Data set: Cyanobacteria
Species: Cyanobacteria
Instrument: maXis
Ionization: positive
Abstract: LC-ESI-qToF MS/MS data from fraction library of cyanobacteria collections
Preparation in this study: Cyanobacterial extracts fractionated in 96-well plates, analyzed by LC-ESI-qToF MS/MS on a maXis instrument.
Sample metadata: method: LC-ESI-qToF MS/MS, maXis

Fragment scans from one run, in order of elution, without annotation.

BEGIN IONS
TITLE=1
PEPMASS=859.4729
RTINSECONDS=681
859.4604 100
855.6710 7
855.5044 7
795.6151 10
795.5669 15
658.8427 7
633.4557 7
631.4870 10
605.3019 8
605.2236 7
603.2292 11
587.4106 7
583.2487 14
550.2555 7
539.3383 7
514.2870 8
497.3118 9
388.8395 7
322.2087 8
301.2098 11
282.2580 7
226.9485 19
201.1518 8
197.1409 7
196.1780 8
139.0411 8
132.9945 10
115.0347 7
END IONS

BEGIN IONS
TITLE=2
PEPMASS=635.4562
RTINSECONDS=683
635.4494 100
633.4499 9
632.4727 4
589.3690 3
519.2967 2
509.3137 5
462.2777 3
431.9057 2
430.9151 7
430.2628 3
394.2131 3
391.8878 3
379.2838 3
364.2497 4
363.2571 3
362.9281 5
357.1232 3
324.3242 2
321.1882 2
298.9159 3
295.2520 3
282.1247 3
264.1308 3
252.9842 2
229.0744 4
226.9510 7
200.1062 3
158.9640 6
END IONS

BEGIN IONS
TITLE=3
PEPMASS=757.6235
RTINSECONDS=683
757.6187 100
755.5945 4
743.3544 3
672.5269 3
668.4731 5
652.4629 3
641.8653 4
620.5089 4
615.4225 3
590.4885 3
589.4055 3
509.2718 3
498.8955 3
476.3454 3
475.3685 3
429.2684 3
408.2050 4
382.3366 4
349.2680 4
348.2830 3
320.0086 3
300.8944 3
292.3113 4
180.8960 3
173.0509 4
166.9089 3
164.9169 3
136.1115 3
END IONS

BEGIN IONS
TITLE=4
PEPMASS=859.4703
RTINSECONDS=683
859.4591 100
857.6404 5
857.5690 6
855.6454 7
794.5421 8
683.7662 5
604.2274 10
588.6906 6
585.2648 5
584.2539 8
583.2449 26
572.4590 6
556.7277 6
483.9297 5
438.5033 9
430.8988 7
407.3403 5
329.0332 5
319.1759 5
315.1987 6
313.1807 6
303.2038 6
237.1852 6
235.1237 5
226.9485 12
207.0724 8
158.9649 7
90.9748 6
END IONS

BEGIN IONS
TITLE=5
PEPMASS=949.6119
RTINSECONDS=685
949.6000 100
947.6920 5
947.6428 5
847.8303 4
784.3929 4
722.4333 14
721.4289 35
704.4169 5
703.4242 8
693.4363 10
678.4233 4
676.4152 4
675.5503 4
551.3008 9
523.3087 4
504.8531 5
498.9008 6
493.2509 7
430.9042 6
402.2348 4
401.2300 14
362.9285 6
361.2149 4
251.1592 10
242.9243 4
226.9514 8
173.0976 4
164.9201 5
END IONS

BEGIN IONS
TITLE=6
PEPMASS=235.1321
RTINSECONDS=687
235.1298 100
220.9006 7
212.8932 9
189.0463 6
175.0941 6
160.1315 6
151.8541 6
135.0524 5
122.0674 8
END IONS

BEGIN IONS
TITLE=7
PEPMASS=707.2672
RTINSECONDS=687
707.2631 100
705.5118 8
704.4348 6
703.4959 8
693.4794 8
689.2805 6
677.2322 6
666.2181 6
665.2149 10
647.2413 11
636.6017 6
636.4269 6
634.1888 6
617.1857 8
605.2026 9
589.2286 6
585.2278 7
577.1693 7
554.2120 6
553.2241 6
535.2075 7
509.2319 13
495.2798 7
472.3920 7
391.2420 5
381.1973 6
286.3057 6
266.8518 6
END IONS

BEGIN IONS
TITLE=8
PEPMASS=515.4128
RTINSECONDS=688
515.4057 100
513.5006 2
513.4222 3
513.3845 2
513.3290 3
512.3967 4
489.8493 2
489.8008 2
471.7978 2
471.4156 4
453.7853 2
444.3677 2
429.3091 2
420.8352 2
379.9095 2
251.1574 2
239.0906 2
238.1098 7
237.1086 41
235.0851 2
226.9489 4
217.0947 2
211.1342 3
194.1218 5
193.1185 38
193.0598 2
151.0896 2
93.0577 2
END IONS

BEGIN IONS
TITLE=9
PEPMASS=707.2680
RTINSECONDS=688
707.2610 100
705.5209 12
705.4697 11
704.4845 9
665.2142 12
663.4591 6
650.2371 5
648.2494 6
647.2345 8
640.3878 5
639.2505 6
617.1732 5
615.1760 10
614.2768 6
607.2539 6
607.1943 6
597.2155 5
573.2678 6
570.4628 6
553.2129 12
536.2106 5
535.2089 9
531.2383 8
490.2267 6
481.2338 5
432.9139 6
227.9518 6
226.9518 5
END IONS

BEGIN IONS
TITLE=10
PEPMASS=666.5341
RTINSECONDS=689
666.5253 100
664.4257 6
663.4730 16
662.7518 8
651.4630 7
650.5214 7
637.4799 6
622.4115 7
601.4350 10
597.4362 6
593.4690 7
587.4735 6
557.4222 8
543.3626 16
462.3250 8
442.3142 6
413.2426 6
408.2728 5
362.9229 15
356.2281 6
313.2689 13
283.2588 10
282.1377 6
226.9518 10
203.1072 7
182.9710 10
158.9636 10
146.1158 6
END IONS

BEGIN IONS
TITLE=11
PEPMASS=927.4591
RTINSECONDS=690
897.1749 11
881.4633 10
861.4493 23
860.4672 31
859.5256 11
859.4610 100
855.8174 9
760.8188 10
725.4932 10
701.4688 9
677.4086 10
646.3996 10
584.2507 12
583.2554 17
527.2674 10
522.3625 10
497.3304 10
474.4562 12
467.3513 10
438.5039 9
434.2423 10
421.2388 10
418.7914 10
409.2218 9
320.8663 10
306.1399 10
181.0480 11
158.9694 12
END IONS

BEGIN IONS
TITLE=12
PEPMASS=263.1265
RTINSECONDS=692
263.1242 100
261.1845 5
261.1351 18
261.0980 6
187.8788 9
180.9891 8
45.0725 6
END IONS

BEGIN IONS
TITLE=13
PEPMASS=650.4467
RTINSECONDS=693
650.4395 100
648.4452 10
647.4732 18
647.4111 19
605.4476 16
551.4036 6
447.9023 10
409.2860 6
397.2475 7
396.2155 10
391.3035 7
385.3145 7
374.2369 6
358.3530 7
348.2446 6
327.1645 6
313.2902 7
295.1450 7
269.1349 6
247.1293 6
236.2351 6
226.9510 13
191.0926 7
177.0875 7
164.9215 7
145.0564 6
135.0842 7
114.1397 6
END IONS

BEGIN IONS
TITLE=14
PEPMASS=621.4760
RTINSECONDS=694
621.4691 100
619.4446 6
618.4713 2
618.4333 3
617.4728 2
617.4194 3
606.3987 3
604.4648 2
603.4622 4
557.3267 2
539.3100 3
522.4559 2
478.3592 4
477.3536 4
449.3216 2
420.8820 2
407.2761 6
394.2678 3
365.1705 3
351.2512 2
337.1982 2
295.1474 3
281.1354 2
253.0994 2
211.0567 5
207.1006 2
155.0353 2
142.9404 2
END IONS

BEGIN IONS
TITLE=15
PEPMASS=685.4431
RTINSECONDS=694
685.4339 100
683.4888 18
682.6306 6
682.4099 7
668.3738 7
668.2761 7
643.4583 7
622.0157 6
621.4645 13
616.3986 11
576.1860 6
569.5119 6
555.2810 8
552.3612 6
520.1985 6
478.3273 7
447.3050 6
427.2368 7
373.1947 7
367.1557 6
351.2490 6
351.2122 6
309.2159 7
261.1176 6
251.1698 6
239.1147 6
226.9558 7
211.0549 7
END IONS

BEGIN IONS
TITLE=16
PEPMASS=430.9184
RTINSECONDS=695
429.3704 100
402.3700 7
345.2763 7
318.2336 7
247.1640 14
233.1505 8
232.1418 7
226.9514 72
226.8921 12
215.1808 8
215.1429 7
205.1226 12
201.1260 10
190.0981 7
179.1704 7
166.0960 6
165.0896 35
163.1074 10
163.0508 7
162.0966 8
162.0687 6
159.9624 7
158.9621 13
151.0772 7
149.0986 9
135.0808 8
127.1495 7
111.1151 6
END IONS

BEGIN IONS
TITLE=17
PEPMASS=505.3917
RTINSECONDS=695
505.3897 96
503.8056 38
503.5778 29
503.4492 57
503.3943 75
503.3717 100
503.2741 35
502.2922 31
501.4985 31
490.4702 29
487.3455 44
483.8411 38
466.3754 35
432.4693 30
405.3339 35
327.1902 30
320.8638 36
318.3082 31
268.2804 40
252.8761 36
225.0711 79
223.1005 43
221.1012 29
209.0097 29
179.0239 34
159.0624 32
124.0822 44
94.0607 38
END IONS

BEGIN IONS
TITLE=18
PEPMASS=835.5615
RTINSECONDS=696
835.5518 100
833.5182 13
833.4583 10
833.1962 12
831.5908 10
769.4576 13
702.8541 9
684.6076 9
637.4335 9
634.4371 10
612.4806 11
611.4561 44
579.2665 9
575.3116 10
567.9114 9
566.8874 9
510.8481 12
485.2471 9
469.3661 12
385.1584 10
375.2505 11
369.1795 10
355.3265 10
314.2691 11
310.0527 11
226.9512 31
193.0761 10
158.9644 11
END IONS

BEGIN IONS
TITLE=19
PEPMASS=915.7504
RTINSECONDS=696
912.5882 5
911.5703 6
852.7692 5
847.0884 5
784.7932 5
778.3829 5
718.5300 7
638.3063 5
603.3220 5
573.5513 6
571.4225 5
546.2607 5
517.2199 5
473.3953 5
471.3716 18
471.1887 5
470.3625 37
469.4621 4
469.3623 100
430.9104 7
428.1297 5
389.2001 5
365.2319 5
346.2198 5
289.0967 5
235.1596 4
226.9620 6
164.9241 5
END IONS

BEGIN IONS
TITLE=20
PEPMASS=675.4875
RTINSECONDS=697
675.4823 100
673.5233 10
673.4803 16
673.4400 11
673.3740 7
672.4820 17
671.5101 14
578.3901 9
562.4373 7
554.4976 9
545.3819 11
507.3407 7
438.4948 7
420.2549 8
364.1890 7
363.2210 18
348.2523 9
347.2495 9
345.2390 8
314.2797 10
305.1674 8
289.1441 10
257.2498 8
232.9081 15
211.0886 8
184.0708 8
146.1156 10
122.0639 8
END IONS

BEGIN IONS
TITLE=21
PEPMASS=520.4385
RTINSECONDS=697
520.4321 100
518.6194 8
518.5861 5
518.4879 5
518.4344 4
518.3801 6
518.3229 5
517.5068 5
517.4559 5
517.3820 10
513.1241 5
456.4152 4
430.3001 6
327.3386 6
299.2755 11
298.2751 48
292.2263 5
287.1651 5
271.2416 11
270.3179 4
270.2420 68
263.1355 5
242.2054 8
239.0920 5
235.1329 5
223.1516 4
191.1841 6
133.1026 6
END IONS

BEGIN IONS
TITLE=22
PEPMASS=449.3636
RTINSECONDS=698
449.3589 100
447.4284 6
447.3453 7
447.2862 13
446.4160 12
446.3552 10
446.2879 9
408.0000 7
407.3249 8
405.3068 8
371.2947 7
242.9211 6
180.9951 8
154.1214 6
107.9677 7
END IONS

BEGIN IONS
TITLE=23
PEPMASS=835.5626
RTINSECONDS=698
835.5531 100
833.5406 8
832.6060 10
815.5295 7
773.5180 43
770.4648 6
766.5843 6
764.5718 13
702.8657 12
664.4346 7
612.4600 9
611.4573 10
567.9185 6
566.8870 12
562.4060 6
522.4312 6
501.2859 8
497.3084 8
487.3599 6
437.2602 6
391.2658 6
362.9209 6
333.1184 6
313.2689 6
285.0173 7
229.1799 6
226.9487 24
146.9738 7
END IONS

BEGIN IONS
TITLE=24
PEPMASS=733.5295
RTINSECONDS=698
733.5240 100
731.4951 10
731.4149 6
721.5018 8
713.5524 7
700.4436 9
667.4239 12
664.4600 9
651.5737 8
633.4018 6
547.3796 6
530.3907 7
494.5617 7
452.5157 6
451.2845 8
430.9109 10
393.3629 8
369.2189 7
325.2102 7
323.1281 7
307.2110 7
298.2797 6
290.1443 6
259.2017 6
253.1268 8
226.9512 7
210.1859 6
186.0965 8
END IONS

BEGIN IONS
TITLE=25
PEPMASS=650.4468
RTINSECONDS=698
650.4413 100
648.4777 19
648.4221 21
647.5406 16
647.4749 21
647.4241 45
647.3322 9
646.5078 10
646.3962 10
620.4199 10
605.5006 10
605.4619 16
539.4502 10
519.3704 16
509.3034 12
478.3764 11
448.2537 11
447.3103 9
439.2394 12
438.2310 18
396.2265 12
395.1936 14
391.2420 9
331.1596 9
269.1555 9
249.1431 12
226.9536 12
158.9624 14
END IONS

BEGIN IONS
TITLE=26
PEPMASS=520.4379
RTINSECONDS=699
520.4346 100
518.5677 7
518.3181 3
517.4174 4
501.3977 3
483.3524 5
479.3742 3
479.3382 4
477.3891 4
382.0678 4
353.2337 3
331.9644 3
327.3208 4
326.3019 8
300.3150 3
299.2765 18
298.3418 4
298.2738 26
278.1507 3
271.2445 4
270.3151 6
270.2407 26
254.2429 3
246.7770 4
246.1447 4
242.2128 10
199.1924 3
120.0803 3
END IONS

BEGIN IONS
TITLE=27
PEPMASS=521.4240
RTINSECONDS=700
521.4177 100
519.5087 1
519.4434 3
519.3864 3
518.8349 2
518.5600 2
518.4523 1
518.3832 1
518.3438 1
483.3593 1
481.3542 1
480.9867 1
455.3731 1
451.5331 1
396.3205 1
391.3082 1
354.3348 1
351.2027 1
326.3092 1
303.1249 1
299.2775 1
298.2735 5
270.3187 1
270.2428 4
244.2089 1
242.2098 1
166.0868 1
137.0952 1
END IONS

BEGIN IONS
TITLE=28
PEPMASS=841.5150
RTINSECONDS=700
841.5112 3
839.5848 2
839.4966 3
838.6058 3
837.5543 3
796.5005 4
795.4943 5
776.5305 5
775.5234 17
774.5184 59
773.5178 100
741.5293 3
642.4122 2
566.8861 2
537.3124 3
518.2791 3
517.2774 3
498.3100 5
497.3059 20
495.2913 2
299.0652 2
281.0788 3
259.0788 2
243.1006 3
239.2376 2
226.9459 3
129.0554 2
104.9957 2
END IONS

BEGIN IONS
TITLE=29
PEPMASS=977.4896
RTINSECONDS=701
973.6344 9
939.6193 8
932.4775 16
931.4918 13
906.8242 8
841.4927 8
795.4874 10
775.5197 23
774.5204 57
773.5182 100
699.8050 8
612.5610 8
563.4722 8
552.4146 7
538.3079 9
537.2897 11
497.3055 10
471.3621 7
471.2950 9
443.3570 7
430.9202 8
345.0213 7
299.0648 11
226.9490 20
190.9939 7
164.9185 8
158.9615 10
147.0821 7
END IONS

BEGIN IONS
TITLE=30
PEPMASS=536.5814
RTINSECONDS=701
536.5750 100
534.6033 7
534.4317 13
533.4716 6
507.6508 7
494.3881 6
489.8156 7
487.4204 6
461.4196 8
435.1761 6
391.3554 7
371.0179 5
369.7309 5
369.1953 6
357.8338 5
299.2045 6
295.9702 7
284.2923 21
243.9423 5
232.8551 5
223.1363 5
202.1297 6
177.1143 5
160.9407 7
158.9637 6
149.1313 5
142.9429 7
126.0745 6
END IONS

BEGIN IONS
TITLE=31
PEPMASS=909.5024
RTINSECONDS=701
907.8578 4
905.6340 6
866.2554 4
776.5173 12
775.5250 18
774.5207 62
773.5159 100
659.3534 6
657.3568 4
634.8904 5
615.4561 5
521.3162 5
518.2732 6
517.2709 4
498.3136 8
497.3069 12
496.5788 4
494.5552 4
477.2715 5
399.4371 5
363.1812 4
347.2320 4
311.2564 7
301.2220 5
258.2855 4
243.0944 5
231.2239 4
226.9515 8
END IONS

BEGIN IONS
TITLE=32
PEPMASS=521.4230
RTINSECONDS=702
521.4176 100
519.3966 4
519.3236 2
518.8545 2
518.5704 3
518.4581 4
493.8838 2
492.5179 2
486.9416 2
483.3380 2
480.3436 2
389.1771 2
375.2510 2
362.2033 2
355.3409 2
354.3394 2
330.8464 3
299.2734 2
298.3432 2
298.2696 2
295.1626 3
281.2624 2
279.2232 2
277.1797 2
270.2598 2
241.0444 2
214.8249 2
214.1768 3
END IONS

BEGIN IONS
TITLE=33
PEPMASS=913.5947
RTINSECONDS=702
913.5870 100
911.6575 15
910.6334 10
910.4721 15
909.7011 10
900.5477 10
856.6632 11
831.6329 13
776.5327 13
775.5172 22
774.5197 67
773.5156 66
760.8364 11
659.3547 14
642.4113 16
631.3135 10
616.4563 11
597.3803 10
494.5589 10
477.3313 14
363.2344 10
362.2336 10
335.2135 11
307.1581 10
226.9483 16
224.1334 10
164.9217 10
148.0856 10
END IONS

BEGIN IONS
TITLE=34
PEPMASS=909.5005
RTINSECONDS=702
906.6528 15
905.6515 16
801.4532 10
776.5275 13
776.4749 10
774.5164 100
773.5159 89
770.8431 22
759.5468 11
687.4445 10
659.3746 17
657.3433 15
637.4105 15
615.3228 11
565.4820 10
497.3068 20
494.5660 10
467.5370 10
395.3147 11
362.9264 16
362.2829 10
353.1931 10
315.1169 9
303.2220 10
294.9310 10
259.1307 11
226.9498 46
176.0405 12
END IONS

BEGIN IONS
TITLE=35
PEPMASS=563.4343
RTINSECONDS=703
563.4282 100
561.5631 1
561.4223 4
561.3380 2
560.5586 3
560.5220 1
560.4656 1
560.4316 2
559.9009 1
559.5605 1
529.5051 1
498.8893 1
497.3706 1
497.2991 1
494.4610 1
430.9135 5
362.9245 6
335.9644 1
335.1185 1
330.8513 1
318.1555 1
305.1762 1
294.9386 4
251.1623 1
226.9505 7
181.0857 1
158.9615 3
104.0717 1
END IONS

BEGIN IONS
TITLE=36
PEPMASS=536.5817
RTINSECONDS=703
536.5751 100
534.3590 8
533.8353 15
533.3317 8
493.4588 8
492.3276 9
471.7897 10
471.3426 11
448.2357 9
348.9590 8
334.2446 8
322.1799 9
321.2053 9
298.3473 9
286.2106 8
284.2964 17
263.2607 8
257.2563 10
255.1092 9
238.1113 9
226.2539 9
209.1625 11
200.9513 12
188.9774 8
144.1399 8
142.9395 12
99.0811 11
99.0435 9
END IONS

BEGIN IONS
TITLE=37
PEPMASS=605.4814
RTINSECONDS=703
603.5321 52
603.4379 100
603.4161 77
603.0265 27
602.4357 49
587.4584 29
575.3167 26
568.3867 26
561.4420 34
540.9013 29
508.4579 26
492.8179 31
483.5258 26
375.2584 27
347.2466 26
336.9318 51
336.2380 27
327.1541 27
314.2869 26
312.1312 28
263.1574 35
233.1800 27
200.9513 57
181.0937 31
179.1197 25
166.9111 28
164.9191 32
161.1098 27
END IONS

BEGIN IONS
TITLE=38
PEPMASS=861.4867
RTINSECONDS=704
859.6185 24
859.5718 30
859.4568 100
859.2627 21
858.4388 20
793.5329 25
742.4196 28
694.4127 20
624.4006 19
606.5998 23
605.4679 19
605.2278 44
603.2383 24
584.2554 44
583.2505 77
579.4297 19
509.5761 20
494.5825 19
441.2804 21
380.2409 20
330.0369 20
275.1174 22
226.9505 23
223.0205 24
216.1512 19
203.0304 21
158.9618 19
147.1206 21
END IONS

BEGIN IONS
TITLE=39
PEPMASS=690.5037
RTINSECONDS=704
690.4940 100
688.9269 19
688.4348 35
687.4957 19
687.4385 24
686.4284 20
626.4763 20
624.3823 25
623.3929 46
621.4631 40
620.4639 17
619.4089 18
535.3423 17
520.3695 18
430.9267 18
430.3278 18
423.3210 18
367.1671 18
365.1751 24
330.2357 18
319.2285 20
301.7194 21
273.1829 20
263.1219 17
235.0926 18
214.1543 25
186.1018 21
158.9658 19
END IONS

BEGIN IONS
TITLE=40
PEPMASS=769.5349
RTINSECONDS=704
769.5242 29
767.4953 17
767.4106 16
766.5706 17
683.4423 26
634.8729 34
567.8836 19
566.8891 17
518.2798 21
517.2732 71
498.8949 24
497.3076 100
440.3443 16
432.9413 20
430.9146 28
362.9287 18
351.1892 19
333.2442 18
315.2722 24
314.2741 23
313.2712 27
249.1581 17
243.0865 31
239.2305 24
226.9504 67
158.9603 26
147.1091 16
122.0948 16
END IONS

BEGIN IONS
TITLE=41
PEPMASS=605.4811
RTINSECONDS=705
605.4755 100
603.4562 15
603.4175 8
603.4078 11
602.9786 2
602.5003 3
602.4321 4
599.5330 2
598.0378 2
585.7240 2
573.0522 2
568.4872 2
560.5661 2
557.5119 3
520.5734 2
519.4324 2
503.3597 2
483.2816 2
367.2401 2
352.8553 2
319.2241 2
314.2804 2
249.1963 2
210.9243 3
200.9482 2
182.1616 2
164.9188 6
147.1161 2
END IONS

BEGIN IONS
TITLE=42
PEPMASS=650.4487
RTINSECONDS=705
650.4404 100
648.4859 28
648.4396 13
647.4822 52
647.4324 30
630.4698 12
629.4657 10
591.4993 10
447.9204 12
429.2846 10
424.3994 10
420.2804 13
420.2056 12
396.2146 17
396.1900 12
395.1851 13
392.1713 10
318.2128 10
313.2810 12
309.2759 10
308.2491 10
261.1469 11
251.1449 10
242.9271 12
231.0940 10
191.0711 10
173.1661 10
110.0165 10
END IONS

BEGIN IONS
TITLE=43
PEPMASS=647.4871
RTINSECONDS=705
645.4674 100
645.4015 17
644.7020 14
644.4083 19
639.3410 13
630.4822 23
606.4052 16
583.4285 12
577.4393 17
559.3975 41
546.3934 12
475.3379 14
446.9816 13
445.2915 13
438.2273 17
411.2909 11
404.3493 12
388.2514 12
358.1543 12
321.1523 13
305.2428 13
301.2257 13
275.2169 17
226.9464 24
223.0949 11
185.1150 12
182.1133 11
164.9234 12
END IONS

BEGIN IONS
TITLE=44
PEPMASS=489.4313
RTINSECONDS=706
489.4297 100
487.4095 29
487.3734 11
487.2297 6
486.3514 6
447.3453 4
421.4009 5
353.0775 5
282.3163 6
277.1465 6
251.1623 7
235.0757 6
226.9516 12
END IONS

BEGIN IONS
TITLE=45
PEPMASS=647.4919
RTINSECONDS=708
647.4866 100
645.6024 5
645.4692 63
644.5095 5
644.4163 6
631.4810 5
630.4785 17
629.4767 18
588.4357 4
561.4099 4
560.4020 29
559.4774 5
559.3968 53
529.3844 5
519.3992 7
518.3948 20
517.3854 8
507.3683 6
478.3542 6
477.3528 5
426.2622 4
421.2893 5
407.2781 14
394.2708 12
335.2547 4
230.0338 4
226.9512 5
211.0584 6
END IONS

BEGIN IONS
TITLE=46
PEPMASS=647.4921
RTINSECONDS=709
647.4869 100
645.4693 44
644.4859 5
644.4356 8
631.4709 4
630.4755 16
629.4719 14
560.4008 18
559.3969 48
551.4003 7
550.3742 5
519.3970 6
518.3960 11
507.3602 10
477.3528 6
426.2675 5
408.2742 5
407.2770 6
394.2698 4
351.2479 4
335.2523 5
320.2081 4
319.2472 4
318.2114 4
317.2139 4
313.2741 5
248.1393 4
247.1274 5
END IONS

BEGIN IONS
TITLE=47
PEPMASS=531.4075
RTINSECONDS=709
531.4017 100
529.4448 10
529.4042 7
529.3588 4
528.4124 6
490.3568 4
489.3304 4
466.4324 4
465.4341 4
444.3936 4
398.3633 4
368.8557 4
362.9332 4
353.3531 4
334.3437 4
321.2382 4
254.1097 11
253.1331 4
253.1031 39
226.9481 6
210.1138 4
209.1138 5
195.0596 4
193.1099 4
192.1054 4
191.1022 57
153.0361 5
143.9157 4
END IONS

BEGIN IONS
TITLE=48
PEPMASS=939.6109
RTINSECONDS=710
939.6013 100
937.6918 9
937.6339 6
936.6193 6
936.5287 6
935.6635 6
874.6956 5
869.5642 7
867.6731 9
816.5245 6
806.5283 6
756.5178 6
694.4565 6
669.4256 7
669.3020 6
659.3644 13
536.2236 6
494.5616 6
441.3038 7
438.5055 5
430.9199 5
379.2218 6
292.1650 6
275.1808 6
248.1450 6
226.9573 9
164.9246 8
158.9612 5
END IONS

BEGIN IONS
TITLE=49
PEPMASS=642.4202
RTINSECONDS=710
642.4133 100
640.5107 14
640.4595 31
640.4158 14
639.6063 11
639.4781 22
639.4109 14
622.6826 12
572.5144 10
559.3965 29
518.4263 11
518.3946 20
478.3659 11
407.2696 17
388.2517 13
351.2443 10
335.2396 13
315.1953 13
304.1903 11
302.2459 13
275.1907 10
262.1549 10
260.1318 10
247.1235 11
223.1367 11
209.1196 11
174.0605 10
125.9385 12
END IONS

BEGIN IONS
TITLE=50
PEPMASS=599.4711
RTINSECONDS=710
599.4635 62
597.6036 32
597.4993 38
597.4493 100
596.4434 54
595.4468 32
578.5739 31
558.5638 32
553.4687 25
551.5833 26
535.4081 29
532.4141 34
512.3849 26
500.4172 31
482.3592 26
416.3036 25
362.9236 26
341.2144 26
304.2076 26
238.2502 26
235.1360 27
226.9516 79
213.1192 28
161.1102 26
158.9660 49
153.0460 31
125.1268 25
111.1153 24
END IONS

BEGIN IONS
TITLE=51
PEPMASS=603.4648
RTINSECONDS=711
603.4593 100
601.4510 9
600.5314 2
589.3436 2
569.8465 2
561.3309 2
561.1282 3
560.9302 2
507.3589 2
464.4920 2
387.3271 2
375.2560 2
349.2425 2
343.2279 2
327.2237 2
325.1208 3
313.2729 3
294.2136 2
293.2091 4
292.2028 3
291.1931 2
287.2093 2
269.3060 2
254.2874 2
247.8225 2
235.1423 3
233.0685 3
222.1183 2
END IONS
